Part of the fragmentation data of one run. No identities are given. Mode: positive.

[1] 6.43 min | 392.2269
# m/z|intensité
83.019|13
113.060|100
114.065|19
177.042|13
205.155|13
237.079|12
270.938|14
287.811|12
375.206|19
392.222|48

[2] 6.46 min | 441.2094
# m/z|intensité
178.994|9
259.924|16
264.908|9
307.145|9
316.940|8
330.856|12
380.937|8
393.996|8
403.186|10
441.208|100

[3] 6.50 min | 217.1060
# m/z|intensité
145.965|10
153.098|7
160.913|10
165.010|11
172.114|13
193.988|9
217.108|100

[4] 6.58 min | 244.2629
# m/z|intensité
144.978|9
162.999|10
184.089|12
196.961|12
228.103|8
233.062|8
240.971|6
244.266|100

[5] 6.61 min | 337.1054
# m/z|intensité
102.019|6
129.017|6
158.966|8
240.953|6
275.196|6
277.055|10
292.936|7
294.900|8
335.230|16
337.105|100

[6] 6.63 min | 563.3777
# m/z|intensité
175.139|6
246.162|6
268.918|6
344.251|8
395.686|8
422.788|7
442.500|9
453.995|6
519.054|8
563.374|100

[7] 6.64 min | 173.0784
# m/z|intensité
84.963|15
115.988|13
122.019|26
132.007|15
147.987|14
148.017|12
149.940|17
150.013|87
167.012|18
173.077|100

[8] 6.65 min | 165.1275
# m/z|intensité
84.961|43
119.085|7
121.064|27
124.090|5
125.982|9
142.028|16
143.975|6
143.994|6
162.002|27
165.130|100

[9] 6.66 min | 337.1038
# m/z|intensité
135.003|10
137.002|11
187.139|12
200.984|10
210.962|10
276.881|11
281.272|11
297.145|10
335.223|32
337.107|100

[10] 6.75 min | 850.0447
# m/z|intensité
286.879|6
563.967|9
675.973|24
677.971|9
693.998|8
808.001|100
808.971|8
831.437|9
834.841|7
850.051|50

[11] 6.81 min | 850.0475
# m/z|intensité
166.069|10
391.934|9
543.963|7
563.968|9
655.969|10
675.980|20
807.925|14
807.994|100
809.028|7
850.050|62

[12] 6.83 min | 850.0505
# m/z|intensité
250.916|5
543.977|5
563.965|6
585.870|4
653.682|4
675.976|9
807.892|8
807.997|100
809.000|16
850.048|25

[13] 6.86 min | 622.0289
# m/z|intensité
135.002|10
246.918|10
283.959|6
290.935|7
397.950|7
475.961|8
477.986|16
540.005|11
555.092|10
622.026|100

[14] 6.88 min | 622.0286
# m/z|intensité
227.930|9
239.947|11
264.862|9
406.923|9
413.997|11
472.560|8
520.892|9
534.158|9
580.303|9
622.026|100

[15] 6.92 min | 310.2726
# m/z|intensité
178.934|7
207.003|5
225.179|5
243.968|5
249.051|7
257.981|6
275.962|5
306.057|4
308.288|5
310.271|100

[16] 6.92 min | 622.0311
# m/z|intensité
269.938|7
278.933|7
289.953|8
297.132|8
438.070|7
449.139|6
468.920|7
475.988|14
540.981|7
622.025|100

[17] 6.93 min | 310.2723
# m/z|intensité
84.957|5
199.105|5
215.089|5
222.887|7
244.908|4
251.210|4
288.876|5
297.094|7
305.993|6
310.271|100

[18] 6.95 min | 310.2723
# m/z|intensité
83.022|7
162.975|9
165.126|7
193.085|6
206.957|10
250.990|7
264.965|6
282.973|9
293.200|8
310.270|100

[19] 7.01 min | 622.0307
# m/z|intensité
210.930|10
247.948|11
250.956|8
304.949|8
331.952|9
345.969|10
377.082|8
537.871|8
620.389|10
622.028|100

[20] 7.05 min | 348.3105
# m/z|intensité
136.001|9
150.976|7
166.104|7
207.055|11
285.948|10
286.937|8
290.988|7
306.870|8
346.209|8
348.309|100

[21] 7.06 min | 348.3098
# m/z|intensité
83.020|12
256.257|12
265.040|10
265.071|9
280.942|17
288.917|12
306.856|10
325.075|14
336.339|13
348.311|100

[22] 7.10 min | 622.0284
# m/z|intensité
90.974|10
143.057|12
270.185|11
274.926|12
288.986|10
307.953|10
352.947|10
366.945|11
494.014|11
622.034|100

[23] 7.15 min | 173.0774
# m/z|intensité
118.997|7
132.003|14
143.995|17
149.019|8
149.938|10
150.013|100
150.979|9
154.939|10
155.972|8
173.076|81

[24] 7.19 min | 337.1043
# m/z|intensité
163.002|10
163.114|10
203.995|14
224.922|11
235.033|10
250.935|12
251.166|14
289.214|17
297.997|11
337.104|100

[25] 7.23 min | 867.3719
# m/z|intensité
437.195|16
438.202|5
453.167|100
454.170|23
455.167|10

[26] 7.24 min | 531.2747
# m/z|intensité
118.086|4
119.085|100
120.088|10
133.065|14
135.080|4
263.130|17
397.206|6
531.272|20

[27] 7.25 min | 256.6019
# m/z|intensité
107.084|40
135.080|100
178.058|22
216.016|15
225.021|27
227.084|16
236.088|29
236.843|14
244.075|19
245.092|14

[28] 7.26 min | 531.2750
# m/z|intensité
119.086|100
120.090|9
133.065|19
263.129|10
397.205|7
531.277|26

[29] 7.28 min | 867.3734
# m/z|intensité
453.167|100
454.173|32
455.170|12

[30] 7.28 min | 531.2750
# m/z|intensité
119.085|100
121.994|14
135.989|11
263.120|12
336.026|14
337.005|12
437.192|20
450.000|14
457.087|12
531.278|21

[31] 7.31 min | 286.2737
# m/z|intensité
90.973|73
100.074|100
151.008|60
152.974|62
158.965|60
158.989|58
168.928|51
183.017|51
206.086|53
268.264|71

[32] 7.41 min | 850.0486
# m/z|intensité
317.938|5
337.922|5
437.191|24
543.959|10
563.979|8
675.959|14
676.991|8
807.996|100
809.011|21
850.054|36

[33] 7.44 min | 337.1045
# m/z|intensité
80.941|71
83.047|69
181.981|69
231.222|83
252.958|69
258.987|74
292.939|71
296.994|63
319.169|66
335.220|100

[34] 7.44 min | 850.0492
# m/z|intensité
230.759|11
300.916|9
543.964|8
655.982|10
675.973|24
807.936|14
808.001|100
808.376|8
809.006|20
850.052|30

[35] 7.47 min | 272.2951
# m/z|intensité
80.949|100
84.025|49
127.147|45
136.969|61
192.052|45
204.866|69
210.970|86
211.959|78
212.982|47
254.252|55

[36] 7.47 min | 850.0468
# m/z|intensité
208.929|9
212.922|7
248.920|8
319.915|8
432.885|9
437.190|14
807.898|10
808.003|100
809.004|10
850.047|46

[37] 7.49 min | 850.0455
# m/z|intensité
175.990|8
245.935|7
437.191|33
438.193|14
543.960|16
655.962|7
675.964|9
808.005|100
808.997|20
850.041|34

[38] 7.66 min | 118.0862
# m/z|intensité
116.974|18
117.072|10
117.959|23
117.984|10
118.087|100

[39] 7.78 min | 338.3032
# m/z|intensité
109.026|50
207.100|59
222.250|65
240.941|54
257.044|46
278.901|59
303.280|100
308.855|59
311.133|48
315.074|50

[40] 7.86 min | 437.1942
# m/z|intensité
82.942|23
306.035|37
317.163|32
324.945|23
412.867|23
434.317|32
434.846|23
435.177|100
435.256|37
435.323|24

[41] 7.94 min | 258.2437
# m/z|intensité
82.944|11
95.086|13
159.018|15
165.165|11
192.995|9
204.858|16
215.007|14
219.187|9
241.206|12
258.244|100

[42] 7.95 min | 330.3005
# m/z|intensité
83.021|9
116.067|15
122.077|8
141.125|9
162.910|7
229.089|11
237.168|8
284.285|22
328.176|8
330.304|100

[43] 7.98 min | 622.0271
# m/z|intensité
82.945|11
224.981|10
311.266|12
407.043|11
412.149|10
413.978|11
490.829|10
540.006|17
544.098|10
622.027|100

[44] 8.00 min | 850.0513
# m/z|intensité
83.021|8
245.935|7
292.938|6
432.945|6
613.876|6
675.987|9
696.912|5
808.001|100
808.987|22
850.051|66

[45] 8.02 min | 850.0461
# m/z|intensité
319.935|6
348.818|7
403.343|6
543.958|16
695.990|8
744.773|7
807.909|6
808.000|100
809.001|13
850.046|42

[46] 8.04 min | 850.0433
# m/z|intensité
143.031|6
245.938|11
668.946|8
694.017|8
807.678|7
807.915|10
807.999|100
808.952|8
809.004|19
850.044|27

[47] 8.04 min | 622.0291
# m/z|intensité
265.942|11
266.923|14
288.930|10
368.260|10
412.769|11
477.996|11
504.938|11
542.759|9
558.010|13
622.033|100

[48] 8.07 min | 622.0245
# m/z|intensité
291.941|11
332.941|10
393.890|12
398.827|11
415.964|10
501.330|11
536.781|10
539.992|14
558.610|11
622.033|100

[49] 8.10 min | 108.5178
# m/z|intensité
83.004|40
87.006|100
95.013|78
96.007|54
98.013|24
99.011|30

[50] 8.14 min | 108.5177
# m/z|intensité
86.009|73
87.005|41
90.904|47
96.009|100
98.014|73

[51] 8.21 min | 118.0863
# m/z|intensité
103.939|5
118.087|100

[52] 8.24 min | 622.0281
# m/z|intensité
80.948|11
167.943|9
294.870|8
335.000|7
413.467|9
478.005|8
483.884|8
500.857|7
538.394|8
622.024|100

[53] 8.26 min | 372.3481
# m/z|intensité
87.045|10
129.092|20
130.094|18
163.001|10
238.919|12
270.270|17
270.287|14
310.919|10
322.887|10
372.348|100

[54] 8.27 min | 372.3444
# m/z|intensité
78.950|34
129.091|100
189.129|25
242.197|29
268.855|30
270.283|82
278.967|36
298.013|26
311.285|39
357.160|27

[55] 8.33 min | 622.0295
# m/z|intensité
285.958|10
288.934|7
323.951|7
393.975|9
562.516|7
573.369|13
596.581|8
619.371|42
620.355|9
622.033|100

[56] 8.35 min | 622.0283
# m/z|intensité
221.020|14
245.936|11
269.936|9
331.955|12
518.048|9
551.149|9
619.324|17
619.379|55
620.381|20
622.025|100

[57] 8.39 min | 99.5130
# m/z|intensité
87.004|95
88.022|34
97.009|100

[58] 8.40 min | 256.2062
# m/z|intensité
106.068|13
134.980|11
159.017|11
198.140|12
210.884|11
212.145|11
231.924|11
232.139|13
237.033|13
256.209|100

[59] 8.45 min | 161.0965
# m/z|intensité
97.967|8
116.954|7
124.965|8
129.955|7
132.053|4
133.972|7
144.077|10
161.094|100

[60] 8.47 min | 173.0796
# m/z|intensité
106.024|8
111.981|11
122.018|12
132.003|14
133.926|10
139.989|15
143.976|11
148.932|13
150.013|69
173.078|100

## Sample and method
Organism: Mus musculus
Mass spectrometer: Bruker impact HD (Q-TOF)
Preparation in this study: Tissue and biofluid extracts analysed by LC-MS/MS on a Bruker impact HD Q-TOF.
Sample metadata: treatment: poly(I:C) (maternal immune stimulation); time: embryonic day 17.5; material: urine
Dataset: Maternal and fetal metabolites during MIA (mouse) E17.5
